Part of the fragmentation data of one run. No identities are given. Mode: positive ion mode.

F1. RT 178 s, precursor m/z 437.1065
108.0444 ... 140; 124.0853 ... 350; 156.0104 ... 317; 186.0308 ... 304; 204.0449 ... 469; 213.1124 ... 96; 279.0907 ... 999; 280.0947 ... 165; 298.0673 ... 143; 307.0665 ... 80; 317.0370 ... 603; 335.0483 ... 917; 336.0552 ... 130; 337.0481 ... 74; 353.0585 ... 637; 354.0683 ... 85; 371.0684 ... 846; 372.0728 ... 97

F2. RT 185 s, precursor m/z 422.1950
116.0137 ... 78; 158.0252 ... 827; 159.0822 ... 361; 176.0354 ... 488; 271.1193 ... 999; 276.1288 ... 132; 304.1696 ... 119; 361.2061 ... 297; 362.2118 ... 92

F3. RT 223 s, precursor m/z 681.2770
140.0687 ... 80; 174.0544 ... 20; 204.0647 ... 101; 206.0809 ... 69; 259.1073 ... 94; 260.1073 ... 21; 301.1173 ... 663; 302.1213 ... 126; 313.1172 ... 79; 319.1283 ... 999; 320.1320 ... 217; 321.1324 ... 32; 335.1243 ... 27; 337.1389 ... 141; 338.1406 ... 26; 345.1423 ... 57; 663.2693 ... 23

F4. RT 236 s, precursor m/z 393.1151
105.0725 ... 47; 219.0171 ... 47; 227.0547 ... 54; 271.0421 ... 86; 307.1126 ... 174; 323.0777 ... 83; 349.1264 ... 758; 350.1298 ... 121; 393.1165 ... 999

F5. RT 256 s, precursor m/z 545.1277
144.0996 ... 123; 383.1691 ... 46; 391.0993 ... 111; 499.2589 ... 73; 527.1163 ... 184; 528.1147 ... 79; 542.2657 ... 60; 543.1887 ... 52; 543.2767 ... 73; 545.1264 ... 999

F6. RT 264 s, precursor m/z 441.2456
203.0516 ... 151; 261.1857 ... 37; 353.1534 ... 51; 399.1976 ... 64; 439.2305 ... 843; 441.2476 ... 999

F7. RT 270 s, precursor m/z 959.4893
141.0171 ... 256; 159.0271 ... 80; 163.0592 ... 59; 203.1794 ... 83; 233.1530 ... 64; 247.1685 ... 85; 395.2939 ... 74; 407.3303 ... 135; 413.3065 ... 126; 425.3412 ... 97; 435.3254 ... 260; 436.3311 ... 88; 441.3343 ... 111; 453.3359 ... 999; 454.3397 ... 286; 455.3467 ... 81; 471.3465 ... 562; 472.3504 ... 180

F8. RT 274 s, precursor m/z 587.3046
325.1074 ... 36; 558.0193 ... 31; 585.2856 ... 75; 587.3040 ... 999

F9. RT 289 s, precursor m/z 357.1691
117.0703 ... 76; 131.0475 ... 197; 137.0579 ... 999; 137.0930 ... 46; 138.0618 ... 166; 145.0639 ... 414; 146.0692 ... 53; 152.0756 ... 46; 162.0654 ... 76; 163.0749 ... 157; 177.0909 ... 527; 178.0936 ... 74; 185.1170 ... 69; 189.1239 ... 91; 235.1324 ... 127

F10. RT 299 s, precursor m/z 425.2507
423.2334 ... 36; 425.2500 ... 999

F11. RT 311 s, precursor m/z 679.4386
351.2137 ... 999; 352.2176 ... 194; 353.2278 ... 107

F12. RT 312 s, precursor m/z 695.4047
309.1367 ... 28; 349.1680 ... 46; 351.2121 ... 93; 353.2281 ... 29; 365.1701 ... 23; 365.1906 ... 27; 367.1788 ... 999; 368.1823 ... 188; 369.1938 ... 136; 385.1904 ... 697; 386.1924 ... 99; 387.1995 ... 49; 408.2061 ... 25; 695.4101 ... 55

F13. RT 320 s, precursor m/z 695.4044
309.1389 ... 25; 349.1671 ... 37; 351.2134 ... 331; 352.2162 ... 61; 367.1793 ... 999; 367.2823 ... 22; 368.1817 ... 206; 369.1802 ... 35; 369.2955 ... 210; 370.3008 ... 59; 385.1896 ... 538; 386.1933 ... 105; 387.1987 ... 20; 408.2044 ... 21; 695.4036 ... 71

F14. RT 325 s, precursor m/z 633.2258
182.9943 ... 38; 246.9574 ... 54; 264.9678 ... 130; 282.9803 ... 144; 283.9889 ... 38; 300.9902 ... 116; 315.1637 ... 55; 333.1746 ... 150; 351.2112 ... 108; 353.2260 ... 62; 357.0161 ... 55; 555.1908 ... 60; 597.2089 ... 36; 615.2137 ... 999; 616.2105 ... 282; 617.2238 ... 179; 631.1995 ... 52; 633.2222 ... 176

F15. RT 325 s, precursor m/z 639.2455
309.1945 ... 49; 331.1861 ... 62; 333.1990 ... 63; 349.1699 ... 54; 351.2140 ... 134; 367.1792 ... 68; 385.1891 ... 60; 619.2103 ... 58; 637.2267 ... 55; 639.2416 ... 999

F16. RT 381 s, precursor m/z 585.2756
124.0859 ... 59; 125.0963 ... 75; 133.1013 ... 67; 162.0917 ... 251; 186.0311 ... 105; 204.0439 ... 115; 242.0474 ... 999; 243.0516 ... 220; 283.1562 ... 595; 284.1605 ... 112; 289.1788 ... 72; 320.0948 ... 136; 338.1055 ... 74; 347.1152 ... 371; 348.1207 ... 94; 349.1190 ... 62; 462.1915 ... 63; 558.0164 ... 61

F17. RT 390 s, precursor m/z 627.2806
477.9929 ... 10; 479.9918 ... 13; 495.2443 ... 8; 507.2375 ... 33; 542.0052 ... 10; 567.2573 ... 109; 568.2610 ... 42; 569.2578 ... 12; 596.2596 ... 8; 597.2609 ... 8; 599.2765 ... 11; 609.2742 ... 9; 623.0408 ... 11; 624.0327 ... 148; 625.0373 ... 17; 627.2808 ... 999

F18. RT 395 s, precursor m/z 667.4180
345.2033 ... 999; 346.2067 ... 201; 347.2089 ... 35; 359.1881 ... 40; 387.1873 ... 128

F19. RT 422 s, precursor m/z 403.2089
131.0501 ... 168; 132.0500 ... 50; 137.0590 ... 999; 138.0592 ... 71; 145.0620 ... 86; 159.0406 ... 78; 163.0746 ... 384; 164.0794 ... 69; 177.0892 ... 98; 261.1847 ... 146; 262.1907 ... 38; 283.1689 ... 86; 343.1862 ... 183; 403.2104 ... 997

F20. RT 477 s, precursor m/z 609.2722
519.2365 ... 62; 520.2377 ... 30; 521.2496 ... 48; 549.2574 ... 36; 550.2498 ... 42; 591.2595 ... 60; 592.2570 ... 50; 609.2734 ... 999

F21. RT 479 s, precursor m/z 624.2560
477.9892 ... 37; 540.0061 ... 108; 558.0162 ... 32; 622.0292 ... 999

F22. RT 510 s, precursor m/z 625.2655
331.9527 ... 21; 393.9709 ... 34; 413.9749 ... 26; 415.9702 ... 25; 455.9864 ... 27; 475.9923 ... 38; 477.9886 ... 62; 538.2571 ... 47; 540.0063 ... 136; 541.0076 ... 24; 558.0155 ... 48; 565.2457 ... 34; 566.2490 ... 29; 622.0283 ... 999; 623.0317 ... 273; 625.2665 ... 96

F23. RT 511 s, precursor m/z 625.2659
393.9694 ... 32; 413.9796 ... 23; 415.9719 ... 23; 455.9873 ... 32; 475.9925 ... 38; 477.9888 ... 59; 538.2571 ... 37; 540.0051 ... 135; 541.0088 ... 27; 558.0163 ... 50; 565.2439 ... 28; 566.2477 ... 24; 622.0287 ... 999; 623.0320 ... 262; 625.2670 ... 72

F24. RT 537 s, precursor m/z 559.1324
223.0606 ... 53; 224.0611 ... 25; 225.0576 ... 71; 226.0497 ... 54; 227.0394 ... 48; 283.0450 ... 38; 285.0066 ... 35; 287.0065 ... 34; 299.0608 ... 34; 300.0652 ... 35; 301.0625 ... 58; 355.0699 ... 55; 356.0672 ... 30; 357.0674 ... 129; 358.0727 ... 70; 559.1323 ... 999

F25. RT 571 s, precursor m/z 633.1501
223.0631 ... 126; 224.0629 ... 41; 225.0602 ... 59; 266.9993 ... 40; 281.0489 ... 33; 283.0470 ... 46; 285.0074 ... 34; 287.0046 ... 46; 299.0632 ... 60; 300.0565 ... 30; 301.0580 ... 69; 355.0669 ... 69; 356.0690 ... 77; 357.0688 ... 222; 358.0675 ... 55; 361.0210 ... 31; 373.1074 ... 36; 633.1502 ... 999

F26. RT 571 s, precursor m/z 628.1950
149.0439 ... 78; 223.0625 ... 532; 224.0641 ... 105; 225.0431 ... 180; 266.9987 ... 180; 281.0507 ... 273; 285.0096 ... 307; 286.0084 ... 109; 299.0616 ... 418; 300.0615 ... 120; 341.0154 ... 114; 355.0691 ... 999; 356.0694 ... 323; 357.0679 ... 174; 359.0296 ... 188; 371.1001 ... 174; 372.1020 ... 65; 429.0897 ... 90

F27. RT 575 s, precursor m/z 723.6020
723.6019 ... 999

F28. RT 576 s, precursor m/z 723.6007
603.5286 ... 36; 723.5995 ... 999

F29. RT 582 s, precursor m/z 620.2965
289.9434 ... 52; 331.9519 ... 80; 351.9584 ... 69; 353.9546 ... 42; 393.9692 ... 226; 413.9757 ... 109; 415.9701 ... 126; 455.9849 ... 142; 457.9810 ... 64; 475.9938 ... 205; 477.9893 ... 341; 478.9851 ... 42; 540.0067 ... 999; 541.0091 ... 123; 558.0176 ... 340; 559.0221 ... 60; 561.2866 ... 241; 562.2855 ... 123

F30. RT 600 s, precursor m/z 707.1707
223.0647 ... 81; 224.0637 ... 25; 281.0484 ... 25; 282.0539 ... 26; 283.0488 ... 28; 285.0117 ... 34; 299.0619 ... 78; 301.0609 ... 41; 355.0682 ... 101; 356.0717 ... 78; 357.0704 ... 120; 358.0720 ... 26; 359.0339 ... 31; 361.0275 ... 43; 371.1013 ... 26; 431.0935 ... 31; 432.0840 ... 24; 707.1693 ... 999

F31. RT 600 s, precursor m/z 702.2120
223.0625 ... 348; 224.0630 ... 135; 225.0438 ... 160; 267.0018 ... 129; 281.0513 ... 238; 285.0085 ... 254; 297.0823 ... 123; 299.0610 ... 376; 300.0618 ... 121; 341.0180 ... 190; 355.0692 ... 999; 356.0702 ... 380; 357.0670 ... 184; 359.0280 ... 310; 371.1011 ... 377; 372.1044 ... 142; 429.0900 ... 263; 430.0905 ... 115

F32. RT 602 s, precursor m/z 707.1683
184.0732 ... 49; 223.0663 ... 55; 281.0484 ... 46; 355.0688 ... 120; 357.0674 ... 103; 359.0214 ... 49; 360.0273 ... 55; 707.1674 ... 999

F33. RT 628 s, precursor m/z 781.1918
184.0725 ... 233; 223.0639 ... 85; 225.0439 ... 45; 282.0550 ... 38; 285.0100 ... 50; 299.0585 ... 75; 300.0626 ... 75; 341.0200 ... 40; 355.0718 ... 209; 356.0731 ... 142; 357.0663 ... 150; 359.0274 ... 94; 360.0261 ... 43; 371.0979 ... 59; 373.0982 ... 65; 430.0837 ... 42; 431.0847 ... 59; 781.1894 ... 999

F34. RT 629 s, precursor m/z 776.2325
149.0443 ... 92; 184.0723 ... 299; 223.0620 ... 335; 266.9987 ... 126; 281.0523 ... 137; 285.0089 ... 206; 299.0634 ... 310; 300.0618 ... 98; 341.0180 ... 180; 355.0703 ... 999; 356.0691 ... 377; 357.0670 ... 148; 359.0262 ... 253; 371.1001 ... 310; 372.1056 ... 139; 429.0881 ... 245; 430.0865 ... 123; 773.6614 ... 192

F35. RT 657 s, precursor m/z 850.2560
223.0630 ... 205; 225.0423 ... 75; 281.0520 ... 114; 285.0089 ... 143; 297.0821 ... 69; 299.0598 ... 284; 300.0614 ... 85; 301.0606 ... 69; 341.0183 ... 165; 355.0699 ... 999; 356.0713 ... 337; 357.0694 ... 209; 359.0276 ... 221; 360.0265 ... 98; 371.1014 ... 407; 372.0997 ... 120; 429.0888 ... 240; 430.0888 ... 95

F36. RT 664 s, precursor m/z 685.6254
105.0702 ... 116; 131.0855 ... 73; 145.1037 ... 28; 355.2971 ... 73; 356.3010 ... 40; 367.3026 ... 28; 384.3261 ... 647; 385.3295 ... 220; 386.3420 ... 999; 387.3455 ... 323; 388.3436 ... 28; 401.3522 ... 246; 402.3568 ... 102; 403.3681 ... 290; 404.3719 ... 84; 513.2545 ... 27; 667.6152 ... 241; 668.6176 ... 92

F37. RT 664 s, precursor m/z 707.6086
705.4820 ... 12; 705.5912 ... 10; 707.6074 ... 999

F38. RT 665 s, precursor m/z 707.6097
705.5116 ... 32; 705.5918 ... 110; 707.6075 ... 999

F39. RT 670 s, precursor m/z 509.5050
226.2166 ... 117; 243.2437 ... 28; 253.2630 ... 135; 254.2474 ... 968; 255.2504 ... 169; 256.2565 ... 43; 271.2740 ... 139; 272.2772 ... 25; 281.2953 ... 115; 282.2791 ... 999; 283.2805 ... 182; 284.2793 ... 37; 299.3055 ... 170; 309.3302 ... 28; 310.3102 ... 244; 311.3163 ... 43; 327.3352 ... 32; 509.5021 ... 52

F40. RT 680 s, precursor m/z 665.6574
100.1112 ... 183; 117.1353 ... 61; 311.2965 ... 207; 312.2957 ... 43; 364.3591 ... 163; 365.3622 ... 54; 366.3710 ... 168; 381.3846 ... 856; 382.3851 ... 233; 383.3989 ... 999; 384.4047 ... 192; 385.4052 ... 45; 551.3262 ... 42; 647.6475 ... 714; 648.6506 ... 407; 649.6539 ... 72; 665.6612 ... 46

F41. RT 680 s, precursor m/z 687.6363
685.4387 ... 430; 685.6198 ... 87; 687.6393 ... 999

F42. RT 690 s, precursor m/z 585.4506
529.3836 ... 78; 530.3891 ... 29; 585.4493 ... 999

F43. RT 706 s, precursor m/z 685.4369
685.4365 ... 999

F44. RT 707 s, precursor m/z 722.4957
439.2020 ... 24; 495.2669 ... 159; 496.2700 ... 58; 551.3306 ... 194; 552.3312 ... 76; 607.3934 ... 194; 608.3939 ... 105; 663.4542 ... 159; 664.4600 ... 82; 685.4368 ... 999; 686.4388 ... 238

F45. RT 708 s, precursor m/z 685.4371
685.4373 ... 999

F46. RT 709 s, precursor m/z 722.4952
439.2039 ... 40; 495.2697 ... 173; 496.2698 ... 58; 551.3300 ... 232; 552.3311 ... 78; 607.3914 ... 196; 608.3942 ... 81; 663.4550 ... 127; 664.4565 ... 65; 685.4373 ... 999; 686.4397 ... 264

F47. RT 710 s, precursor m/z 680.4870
439.2046 ... 206; 440.2162 ... 111; 495.2666 ... 954; 496.2689 ... 273; 551.3326 ... 999; 552.3316 ... 364; 553.3383 ... 166; 607.3954 ... 862; 608.3928 ... 396; 663.4564 ... 519; 664.4577 ... 312

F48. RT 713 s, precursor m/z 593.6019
282.2826 ... 26; 309.3260 ... 192; 310.3105 ... 999; 311.3138 ... 168; 312.3248 ... 30; 327.3368 ... 320; 328.3438 ... 65; 338.3387 ... 39; 591.3717 ... 29; 593.6004 ... 77

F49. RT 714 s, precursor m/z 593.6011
309.3264 ... 156; 310.3104 ... 999; 311.3123 ... 204; 327.3362 ... 263; 328.3395 ... 53; 338.3379 ... 26; 593.5987 ... 69

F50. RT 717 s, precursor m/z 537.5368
281.2934 ... 165; 282.2793 ... 999; 283.2824 ... 180; 299.3056 ... 240; 300.3100 ... 57; 537.5378 ... 40

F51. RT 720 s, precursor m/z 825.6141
825.6216 ... 999; 825.7052 ... 73

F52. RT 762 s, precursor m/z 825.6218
825.6188 ... 999

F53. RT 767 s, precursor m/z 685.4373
684.8248 ... 49; 685.3221 ... 39; 685.4366 ... 999

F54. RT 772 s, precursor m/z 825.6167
825.6196 ... 999

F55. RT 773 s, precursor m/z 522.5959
522.5977 ... 999

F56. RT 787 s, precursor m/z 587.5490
107.9662 ... 40; 587.5485 ... 999

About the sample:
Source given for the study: food metagenome
MS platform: maXis
Material: alfalfa hay
Extract: ethanol-water (19:1)
Method: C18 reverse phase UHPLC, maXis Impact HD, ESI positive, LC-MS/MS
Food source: plant
Project: GFOP - Food - Italy - Italy plate1
